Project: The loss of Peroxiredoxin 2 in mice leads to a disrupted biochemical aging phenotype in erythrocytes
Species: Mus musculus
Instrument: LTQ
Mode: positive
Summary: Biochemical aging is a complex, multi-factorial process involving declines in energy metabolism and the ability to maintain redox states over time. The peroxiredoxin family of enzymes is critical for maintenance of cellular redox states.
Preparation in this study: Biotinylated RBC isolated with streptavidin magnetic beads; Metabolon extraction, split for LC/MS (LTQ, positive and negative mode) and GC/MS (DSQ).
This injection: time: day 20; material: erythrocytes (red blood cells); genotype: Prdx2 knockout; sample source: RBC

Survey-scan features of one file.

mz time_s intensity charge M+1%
798.4 38 7.1e4 1 31
750.5 38 6.8e4 1 18
662.5 38 6.5e4 1 28
648.5 38 6.5e4 1 22
189.2 39 1.4e6 - -
107.0 39 9.5e5 1 2
175.0 39 5.5e5 1 6
152.9 39 3.1e5 1 5
310.8 39 2.1e5 - -
159.0 39 1.9e5 - -
227.0 39 1.8e5 - -
682.5 39 1.4e5 1 16
530.7 39 1.3e5 1 13
294.9 39 8.8e4 - -
277.0 39 1.1e5 - -
104.1 39 5.0e5 1 7
239.1 39 2.3e5 1 14
185.0 39 1.2e5 - -
143.1 39 6.6e4 - -
147.1 40 1.5e6 1 9
210.1 40 3.8e5 - -
226.1 40 3.4e5 - -
397.0 40 1.2e5 1 16
117.0 40 7.9e4 - -
99.2 40 7.5e4 - -
131.1 40 7.3e4 - -
120.1 40 6.9e4 - -
286.0 41 1.3e6 1 8
258.1 41 6.8e5 1 10
205.1 41 6.4e5 1 9
285.2 41 2.7e5 - -
472.7 41 1.2e5 1 8
204.2 41 1.1e5 - -
188.0 41 9.4e4 - -
162.2 41 7.6e4 - -
170.1 41 6.0e5 1 13
357.0 41 3.8e5 1 18
202.0 41 2.8e5 1 14
152.1 41 1.9e5 - -
339.1 41 1.8e5 1 15
374.8 41 1.7e5 1 15
356.1 41 1.3e5 - -
219.9 41 8.8e4 - -
338.3 41 8.2e4 - -
187.2 41 6.7e4 - -
118.1 42 6.0e5 1 9
176.1 42 1.4e5 1 13
201.3 42 9.7e4 - -
309.1 42 1.8e5 1 15
132.1 44 5.5e5 1 8
116.1 45 2.6e5 - -
374.1 45 8.9e4 - -
230.1 48 2.1e5 1 14
457.1 48 1.9e5 1 23
335.0 50 1.2e5 - -
160.1 54 2.9e5 1 11
219.1 60 8.3e4 1 12
118.1 61 1.6e5 - -
204.1 63 1.0e6 1 12
170.0 65 9.6e6 1 9
338.8 65 3.3e5 1 18
348.1 66 5.5e5 1 14
153.0 68 2.9e7 1 6
304.7 68 7.9e5 1 11
303.9 68 1.3e5 - -
546.8 68 6.4e4 1 38
338.1 68 3.3e5 1 12
151.2 68 1.3e5 - -
150.1 69 4.2e5 - -
280.1 69 1.4e5 1 14
308.1 70 1.0e7 1 13
614.7 70 7.6e5 1 24
123.1 70 2.1e5 - -
137.1 71 2.4e5 - -
664.0 74 2.2e6 1 24
332.7 74 1.3e5 - -
262.2 75 1.2e5 1 15
202.2 76 1.5e5 1 14
290.1 78 3.9e5 1 16
129.1 78 7.7e4 - -
124.1 79 2.1e6 1 5
107.1 79 1.2e6 1 5
138.9 79 5.4e5 1 7
138.3 79 8.0e4 - -
370.9 81 1.5e5 1 22
307.2 81 1.3e7 1 13
186.1 81 8.8e6 1 11
613.1 81 6.1e6 1 29
185.3 81 4.6e5 - -
182.1 81 7.6e4 - -
124.1 85 9.7e4 - -
132.1 87 1.5e5 - -
148.1 88 1.3e5 - -
147.1 88 1.0e5 - -
145.1 88 6.9e4 - -
138.1 90 1.0e5 - -
528.9 90 1.2e5 1 41
135.1 90 3.4e7 1 8
268.8 90 1.1e6 - -
268.2 91 2.1e5 - -
132.2 91 3.8e5 - -
133.1 91 8.1e4 - -
394.4 92 6.9e4 - -
294.1 93 2.2e5 1 21
126.1 93 9.7e4 - -
152.1 98 1.1e5 - -
129.1 98 7.9e4 - -
131.1 98 7.4e4 - -
168.1 100 1.1e5 - -
100.1 100 9.7e4 - -
174.1 111 2.1e7 1 9
173.3 111 1.4e6 - -
347.0 111 6.9e5 1 20
346.2 111 2.6e5 - -
567.9 111 8.2e4 1 21
172.2 112 1.2e5 - -
247.1 112 8.8e4 1 15
166.1 113 1.8e5 - -
100.2 114 1.1e5 - -
328.1 116 9.3e4 1 31
195.9 119 1.1e5 - -
212.0 119 1.5e5 - -
195.1 120 7.2e4 - -
210.1 133 1.5e7 1 13
419.0 133 1.1e6 1 29
208.3 134 7.1e4 - -
256.1 136 1.1e5 1 15
316.2 136 1.1e5 1 22
130.2 137 9.8e5 1 10
240.1 137 8.1e4 1 18
445.1 144 7.7e4 1 29
445.1 147 8.8e4 1 21
114.1 149 3.3e5 1 9
300.1 149 1.2e5 1 25
206.0 150 6.4e4 - -
197.0 154 2.3e5 - -
198.1 154 1.0e5 - -
170.2 156 2.6e5 1 19
187.1 156 1.6e5 - -
191.1 156 1.6e5 - -
124.1 156 8.7e4 - -
169.1 156 1.1e6 - -
168.2 156 2.5e5 - -
358.9 156 7.5e4 - -
185.1 157 9.8e6 1 10
201.9 157 2.2e6 1 11
368.8 157 2.1e6 1 20
368.0 157 6.1e5 - -
201.3 157 5.9e5 - -
207.1 157 5.0e5 1 11
390.9 157 3.7e5 1 25
385.7 157 2.4e5 1 17
384.8 157 1.8e5 - -
622.8 157 6.9e4 1 37
390.2 158 9.7e4 - -
457.2 158 1.1e5 - -
344.1 161 1.0e5 1 23
594.8 164 7.1e4 - -
200.0 164 4.6e7 1 11
398.8 164 6.9e5 1 33
400.7 164 4.1e5 1 24
398.1 164 1.4e5 - -
593.8 164 1.1e5 - -
593.1 164 7.3e4 - -
430.2 167 8.1e4 1 25
388.2 171 1.2e5 1 18
166.1 172 8.8e4 - -
244.0 177 9.4e6 1 16
246.0 177 8.7e6 1 10
488.6 177 1.7e5 1 36
486.6 177 1.1e5 - -
490.6 177 9.2e4 1 27
197.1 179 1.9e5 - -
432.2 179 1.1e5 1 21
195.9 180 1.8e5 - -
182.2 185 9.4e4 - -
299.1 186 8.4e5 1 18
561.1 186 7.2e4 1 32
476.2 187 8.5e4 1 32
195.1 187 6.5e4 - -
234.0 190 1.3e7 1 10
454.8 190 9.3e5 1 20
239.1 190 5.4e5 1 14
448.3 190 1.1e5 - -
276.0 190 8.9e4 - -
561.2 190 7.9e4 1 16
217.1 191 4.4e6 1 10
394.4 193 7.7e4 - -
520.2 194 7.2e4 1 29
124.1 194 8.2e4 - -
442.1 195 1.3e5 1 46
327.1 195 3.4e5 1 17
151.1 204 1.8e6 1 20
173.0 204 9.6e4 - -
150.2 205 1.7e5 - -
199.0 213 5.5e6 1 17
182.1 213 1.7e6 1 15
204.1 213 5.3e5 1 13
240.0 213 1.1e5 - -
378.7 213 1.1e5 1 40
197.9 213 1.7e7 - -
203.0 213 1.6e6 - -
382.9 213 1.2e5 - -
383.9 213 8.7e4 1 33
580.1 213 7.2e4 1 50
181.1 214 5.9e6 - -
180.2 214 7.8e5 - -
135.1 214 6.4e5 - -
136.2 214 1.7e5 - -
445.9 214 1.6e5 - -
360.8 214 1.2e5 - -
423.1 214 9.7e4 - -
179.2 214 8.6e4 - -
376.2 214 8.6e4 - -
446.9 214 8.5e4 - -
202.1 214 2.3e5 - -
579.1 214 1.1e5 - -
464.0 214 9.1e4 - -
417.2 214 8.5e4 - -
186.1 216 7.9e4 - -
322.2 217 7.9e4 - -
124.1 217 7.0e4 - -
173.0 218 1.3e5 - -
190.0 218 7.3e4 - -
464.0 219 6.8e4 1 23
401.3 223 6.9e4 - -
316.0 226 1.1e5 1 22
150.1 227 2.5e5 - -
149.0 227 7.1e4 - -
254.0 229 1.2e5 - -
361.1 234 1.6e5 1 20
206.1 235 1.1e5 - -
288.2 236 1.2e5 1 19
319.0 237 7.8e4 - -
342.1 250 1.6e5 1 24
211.9 251 1.8e6 1 26
195.1 251 3.6e5 - -
195.9 251 1.3e5 - -
254.0 251 1.2e5 - -
217.1 251 1.1e5 - -
194.2 251 6.9e4 - -
278.2 253 1.2e7 1 20
450.1 254 6.2e5 1 19
455.2 254 4.8e5 1 25
470.1 271 1.9e6 1 25
475.2 271 6.3e5 1 23
453.2 271 9.6e4 1 32
226.0 275 1.2e6 1 25
209.1 275 1.8e5 - -
231.1 275 1.1e5 - -
267.9 275 1.0e5 - -
490.0 275 7.3e5 1 28
495.1 275 1.2e5 1 30
394.4 275 8.5e4 - -
390.0 276 1.7e5 - -
514.1 276 1.3e5 1 31
389.0 276 1.2e5 - -
391.0 276 1.1e5 1 22
388.1 276 7.7e4 - -
331.0 277 4.0e5 - -
332.0 277 2.2e5 - -
314.1 277 1.6e5 - -
330.0 277 1.3e5 - -
336.2 277 1.1e5 - -
268.2 277 9.1e4 - -
315.1 277 8.6e4 - -
333.0 277 8.5e4 1 35
269.2 277 7.1e4 - -
615.2 279 2.1e5 1 46
223.0 281 3.8e5 1 21
241.1 281 6.4e4 - -
576.4 283 7.0e4 - -
585.4 283 1.0e5 1 38
440.2 283 6.9e4 - -
603.0 284 1.7e5 1 48
594.2 284 1.4e5 1 47
484.2 285 9.8e4 1 26
611.9 285 2.0e5 1 36
620.6 285 2.0e5 1 53
629.4 286 2.1e5 1 62
631.2 286 9.3e4 1 19
528.1 286 8.8e4 1 26
782.1 286 7.7e4 - -
638.2 286 2.3e5 1 57
643.5 286 9.3e4 - -
793.1 286 7.0e4 1 39
647.1 287 2.5e5 1 57
171.2 287 9.7e4 - -
640.0 287 9.5e4 - -
804.1 287 9.2e4 1 54
542.2 287 6.7e4 - -
664.6 287 2.8e5 1 57
655.8 287 2.0e5 - -
549.6 287 1.2e5 1 49
158.2 287 9.1e4 - -
188.0 287 8.2e4 - -
652.3 287 7.6e4 - -
661.9 287 7.2e4 - -
673.5 287 2.8e5 - -
661.2 287 9.1e4 - -
670.0 287 8.8e4 - -
682.3 288 2.6e5 1 68
571.7 288 2.3e5 - -
674.5 288 1.9e5 1 25
564.3 288 1.8e5 - -
572.4 288 1.5e5 1 58
565.1 288 1.2e5 - -
666.6 288 1.1e5 - -
678.7 288 8.4e4 1 55
848.2 288 7.2e4 1 41
691.0 288 2.4e5 - -
692.1 288 2.2e5 - -
256.0 288 2.2e5 1 16
244.1 288 1.7e5 - -
580.5 288 1.3e5 - -
859.3 288 9.6e4 - -
576.2 288 7.7e4 1 34
616.2 289 1.7e6 1 37
593.6 289 3.3e5 - -
699.9 289 2.9e5 1 59
586.2 289 2.9e5 - -
594.5 289 2.3e5 1 48
587.1 289 2.1e5 1 48
614.2 289 1.4e5 - -
696.5 289 1.0e5 1 38
881.3 289 1.0e5 - -
870.2 289 9.9e4 - -
583.4 289 9.5e4 - -
687.9 289 7.6e4 - -
580.9 289 7.5e4 - -
717.5 289 3.0e5 1 43
601.8 289 2.7e5 1 62
609.0 289 2.7e5 1 45
601.0 289 2.6e5 - -
448.1 289 1.3e5 1 30
714.0 289 9.9e4 - -
705.3 289 9.8e4 1 38
605.5 289 8.9e4 - -
710.7 289 8.2e4 - -
892.3 289 7.9e4 1 64
591.1 289 7.9e4 1 55
608.3 289 3.8e5 - -
615.5 289 3.5e5 - -
726.3 289 3.2e5 1 40
736.0 289 1.8e5 1 59
722.8 289 1.3e5 - -
903.3 289 8.5e4 - -
623.0 290 4.1e5 1 59
744.0 290 2.6e5 1 31
735.1 290 2.2e5 - -
631.2 290 2.0e5 - -
731.6 290 1.0e5 1 16
620.1 290 1.0e5 - -
613.0 290 9.7e4 - -
630.5 290 3.9e5 - -
637.6 290 2.6e5 - -
752.8 290 2.2e5 - -
638.5 290 2.2e5 1 41
761.6 290 1.9e5 1 47
632.0 290 1.7e5 1 16
228.2 290 1.1e5 - -
634.9 290 1.1e5 1 50
549.5 290 1.0e5 1 40
754.7 290 9.2e4 - -
763.5 290 8.0e4 - -
282.3 290 6.6e4 - -
645.0 291 2.6e5 - -
645.8 291 2.0e5 1 32
646.5 291 1.5e5 - -
770.4 291 1.4e5 - -
779.0 291 1.1e5 - -
649.5 291 9.9e4 1 37
656.8 291 9.6e4 1 56
780.1 291 9.2e4 - -
562.6 291 8.5e4 - -
561.8 291 7.9e4 - -
667.1 291 2.1e5 1 52
674.2 291 1.5e5 - -
674.8 291 1.4e5 1 45
660.4 291 1.3e5 - -
787.9 291 9.6e4 1 60
668.6 291 8.9e4 1 31
581.5 291 8.8e4 - -
805.4 291 7.7e4 1 65
796.6 291 6.9e4 - -
793.3 291 6.4e4 - -
689.2 291 1.6e5 - -
681.7 291 1.6e5 1 42
586.9 291 1.3e5 1 58
599.5 291 1.3e5 - -
593.5 291 1.2e5 - -
696.4 292 1.1e5 1 45
290.3 292 1.1e5 - -
612.7 292 9.3e4 - -
600.2 292 8.8e4 - -
711.1 292 8.2e4 - -
704.4 292 7.4e4 - -
618.4 292 7.1e4 - -
186.2 293 4.9e5 1 16
418.1 294 1.1e5 - -
